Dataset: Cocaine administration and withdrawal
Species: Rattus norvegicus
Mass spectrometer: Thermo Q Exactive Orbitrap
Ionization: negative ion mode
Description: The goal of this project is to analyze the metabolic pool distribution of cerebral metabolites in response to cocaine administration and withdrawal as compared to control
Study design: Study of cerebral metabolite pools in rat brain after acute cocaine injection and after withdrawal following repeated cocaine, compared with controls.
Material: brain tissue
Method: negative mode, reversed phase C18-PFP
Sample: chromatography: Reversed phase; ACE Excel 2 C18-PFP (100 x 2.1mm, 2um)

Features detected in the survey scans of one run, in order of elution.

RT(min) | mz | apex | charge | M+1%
6.09 | 689.7 | 8.1e3 | - | -
6.09 | 628.4 | 7.8e3 | - | -
6.09 | 908.6 | 7.7e3 | - | -
6.09 | 372.1 | 7.3e3 | - | -
6.09 | 939.1 | 7.2e3 | - | -
6.09 | 707.8 | 6.9e3 | - | -
6.09 | 757.7 | 6.3e3 | - | -
6.09 | 788.8 | 6.2e3 | - | -
6.09 | 649.7 | 3.9e4 | - | -
6.09 | 694.6 | 2.3e4 | 1 | 29
6.09 | 740.6 | 1.9e4 | - | -
6.09 | 606.9 | 1.8e4 | - | -
6.09 | 904.0 | 1.6e4 | - | -
6.09 | 906.3 | 1.2e4 | - | -
6.09 | 802.0 | 1.1e4 | - | -
6.09 | 356.9 | 9.4e3 | - | -
6.09 | 783.4 | 9.3e3 | - | -
6.09 | 534.6 | 9.0e3 | - | -
6.09 | 794.1 | 8.7e3 | - | -
6.09 | 343.4 | 8.6e3 | - | -
6.09 | 752.6 | 8.5e3 | - | -
6.09 | 652.5 | 7.5e3 | - | -
6.09 | 713.6 | 7.4e3 | - | -
6.09 | 755.5 | 7.2e3 | - | -
6.09 | 872.6 | 6.8e3 | - | -
6.09 | 579.7 | 6.3e3 | - | -
6.09 | 578.8 | 5.6e3 | - | -
6.10 | 980.5 | 2.3e4 | - | -
6.10 | 354.9 | 2.2e4 | - | -
6.10 | 327.1 | 2.1e4 | 1 | 34
6.10 | 370.5 | 1.4e4 | - | -
6.10 | 656.5 | 1.4e4 | - | -
6.10 | 946.0 | 1.2e4 | - | -
6.10 | 958.0 | 1.2e4 | - | -
6.10 | 653.5 | 1.1e4 | - | -
6.10 | 858.7 | 1.1e4 | - | -
6.10 | 250.5 | 1.1e4 | - | -
6.10 | 899.6 | 1.1e4 | - | -
6.10 | 356.0 | 8.7e3 | - | -
6.10 | 429.4 | 8.7e3 | - | -
6.10 | 933.5 | 8.2e3 | - | -
6.10 | 920.5 | 7.3e3 | - | -
6.10 | 527.4 | 7.1e3 | - | -
6.10 | 787.8 | 6.7e3 | - | -
6.10 | 507.5 | 5.6e3 | - | -
6.10 | 985.8 | 5.6e3 | - | -
6.11 | 609.0 | 3.9e4 | - | -
6.11 | 886.5 | 2.5e4 | 1 | 85
6.11 | 267.3 | 2.2e4 | 1 | 22
6.11 | 959.0 | 2.0e4 | - | -
6.11 | 351.2 | 1.8e4 | - | -
6.11 | 907.3 | 1.6e4 | - | -
6.11 | 533.5 | 1.4e4 | - | -
6.11 | 910.3 | 1.4e4 | - | -
6.11 | 804.5 | 1.3e4 | - | -
6.11 | 969.9 | 1.1e4 | - | -
6.11 | 340.5 | 1.0e4 | - | -
6.11 | 673.6 | 9.7e3 | - | -
6.11 | 626.5 | 8.3e3 | - | -
6.11 | 725.8 | 7.1e3 | - | -
6.11 | 972.3 | 6.5e3 | 1 | 93
6.11 | 622.9 | 6.2e3 | - | -
6.11 | 734.6 | 6.2e3 | - | -
6.12 | 915.2 | 2.7e4 | - | -
6.12 | 834.7 | 1.9e4 | - | -
6.12 | 824.2 | 1.5e4 | - | -
6.12 | 811.6 | 1.2e4 | - | -
6.12 | 934.5 | 9.5e3 | - | -
6.12 | 669.5 | 9.0e3 | - | -
6.12 | 917.4 | 8.6e3 | - | -
6.12 | 986.1 | 7.8e3 | - | -
6.12 | 421.3 | 6.3e3 | - | -
6.12 | 566.7 | 5.8e3 | - | -
6.12 | 818.2 | 2.9e4 | 1 | 58
6.12 | 860.4 | 2.8e4 | - | -
6.12 | 630.5 | 1.9e4 | - | -
6.12 | 929.2 | 1.6e4 | - | -
6.12 | 129.0 | 1.5e4 | - | -
6.12 | 896.1 | 1.4e4 | - | -
6.12 | 710.7 | 1.3e4 | - | -
6.12 | 914.0 | 1.3e4 | - | -
6.12 | 651.7 | 1.1e4 | - | -
6.12 | 441.2 | 7.6e3 | - | -
6.12 | 265.1 | 7.4e3 | - | -
6.12 | 643.3 | 6.5e3 | - | -
6.12 | 814.1 | 6.2e3 | - | -
6.12 | 777.6 | 5.6e3 | 1 | 62
6.13 | 517.5 | 3.8e4 | - | -
6.13 | 647.6 | 3.2e4 | - | -
6.13 | 904.4 | 2.6e4 | - | -
6.13 | 679.4 | 2.2e4 | - | -
6.13 | 953.7 | 1.4e4 | - | -
6.13 | 686.3 | 1.4e4 | - | -
6.13 | 326.5 | 1.3e4 | - | -
6.13 | 199.1 | 1.2e4 | - | -
6.13 | 667.3 | 1.2e4 | - | -
6.13 | 787.4 | 1.1e4 | - | -
6.13 | 278.3 | 9.6e3 | - | -
6.13 | 724.5 | 8.8e3 | - | -
6.13 | 852.5 | 7.6e3 | - | -
6.13 | 839.5 | 7.5e3 | 1 | 83
6.13 | 950.2 | 6.8e3 | - | -
6.13 | 451.4 | 6.3e3 | - | -
6.13 | 872.3 | 6.2e3 | - | -
6.13 | 472.4 | 6.1e3 | - | -
6.14 | 951.8 | 1.2e4 | - | -
6.14 | 942.8 | 1.2e4 | - | -
6.14 | 793.6 | 1.0e4 | - | -
6.14 | 416.3 | 1.0e4 | - | -
6.14 | 835.9 | 9.9e3 | - | -
6.14 | 750.8 | 8.0e3 | - | -
6.14 | 396.5 | 7.4e3 | - | -
6.14 | 591.7 | 7.4e3 | - | -
6.14 | 806.5 | 7.3e3 | - | -
6.14 | 894.3 | 6.9e3 | - | -
6.14 | 367.3 | 6.9e3 | - | -
6.14 | 476.5 | 6.8e3 | - | -
6.14 | 663.7 | 6.4e3 | - | -
6.14 | 813.2 | 6.4e3 | - | -
6.14 | 973.5 | 6.2e3 | - | -
6.14 | 443.3 | 6.0e3 | - | -
6.14 | 397.4 | 5.7e3 | - | -
6.14 | 944.0 | 1.8e4 | - | -
6.14 | 962.1 | 1.3e4 | - | -
6.14 | 879.4 | 1.1e4 | - | -
6.14 | 696.6 | 1.0e4 | - | -
6.14 | 892.8 | 8.7e3 | - | -
6.14 | 373.3 | 7.7e3 | - | -
6.14 | 970.9 | 7.7e3 | - | -
6.14 | 771.8 | 7.3e3 | - | -
6.15 | 989.5 | 1.8e4 | - | -
6.15 | 562.6 | 1.2e4 | - | -
6.15 | 709.3 | 1.2e4 | - | -
6.15 | 729.7 | 1.1e4 | - | -
6.15 | 259.3 | 1.0e4 | - | -
6.15 | 465.5 | 7.5e3 | - | -
6.15 | 616.8 | 7.5e3 | 1 | 60
6.15 | 854.5 | 7.3e3 | - | -
6.15 | 870.4 | 7.1e3 | - | -
6.15 | 739.8 | 5.9e3 | - | -
6.15 | 362.5 | 5.8e3 | - | -
6.16 | 936.0 | 3.2e4 | - | -
6.16 | 978.4 | 2.3e4 | - | -
6.16 | 931.1 | 1.5e4 | - | -
6.16 | 957.4 | 1.4e4 | - | -
6.16 | 946.4 | 1.3e4 | - | -
6.16 | 941.6 | 1.1e4 | - | -
6.16 | 932.4 | 1.0e4 | - | -
6.16 | 977.2 | 9.8e3 | - | -
6.16 | 830.6 | 8.2e3 | - | -
6.16 | 667.7 | 7.9e3 | - | -
6.16 | 746.5 | 6.2e3 | - | -
6.17 | 878.4 | 3.1e4 | - | -
6.17 | 902.3 | 2.8e4 | - | -
6.17 | 810.2 | 2.0e4 | - | -
6.17 | 947.2 | 1.7e4 | 1 | 67
6.17 | 924.1 | 1.4e4 | - | -
6.17 | 922.7 | 1.2e4 | - | -
6.17 | 732.9 | 9.4e3 | - | -
6.17 | 996.0 | 8.9e3 | - | -
6.17 | 673.2 | 8.9e3 | - | -
6.17 | 666.8 | 8.7e3 | - | -
6.17 | 987.4 | 8.4e3 | - | -
6.17 | 228.5 | 6.0e3 | - | -
6.17 | 847.3 | 2.5e4 | - | -
6.17 | 810.6 | 2.1e4 | - | -
6.17 | 637.0 | 2.0e4 | - | -
6.17 | 758.5 | 1.8e4 | - | -
6.17 | 899.1 | 1.4e4 | - | -
6.17 | 909.7 | 1.4e4 | - | -
6.17 | 982.2 | 1.3e4 | - | -
6.17 | 910.9 | 1.3e4 | - | -
6.17 | 393.3 | 1.3e4 | - | -
6.17 | 619.5 | 9.6e3 | - | -
6.17 | 802.5 | 9.4e3 | - | -
6.17 | 828.8 | 9.0e3 | - | -
6.17 | 683.2 | 8.4e3 | - | -
6.17 | 652.6 | 8.4e3 | - | -
6.17 | 324.4 | 8.2e3 | - | -
6.17 | 735.5 | 8.0e3 | - | -
6.17 | 724.6 | 7.3e3 | - | -
6.17 | 684.1 | 7.2e3 | - | -
6.17 | 691.7 | 6.9e3 | - | -
6.18 | 561.6 | 3.2e4 | - | -
6.18 | 392.7 | 2.0e4 | - | -
6.18 | 422.8 | 1.9e4 | 1 | 38
6.18 | 988.6 | 1.8e4 | - | -
6.18 | 994.0 | 1.0e4 | - | -
6.18 | 708.8 | 8.9e3 | - | -
6.18 | 730.6 | 8.8e3 | - | -
6.18 | 969.9 | 8.8e3 | - | -
6.18 | 684.7 | 8.7e3 | - | -
6.18 | 858.8 | 8.3e3 | - | -
6.18 | 815.6 | 8.1e3 | - | -
6.18 | 839.7 | 7.4e3 | - | -
6.18 | 381.5 | 7.2e3 | - | -
6.18 | 369.5 | 6.8e3 | - | -
6.18 | 668.6 | 6.7e3 | - | -
6.18 | 934.3 | 6.5e3 | - | -
6.18 | 695.7 | 6.1e3 | - | -
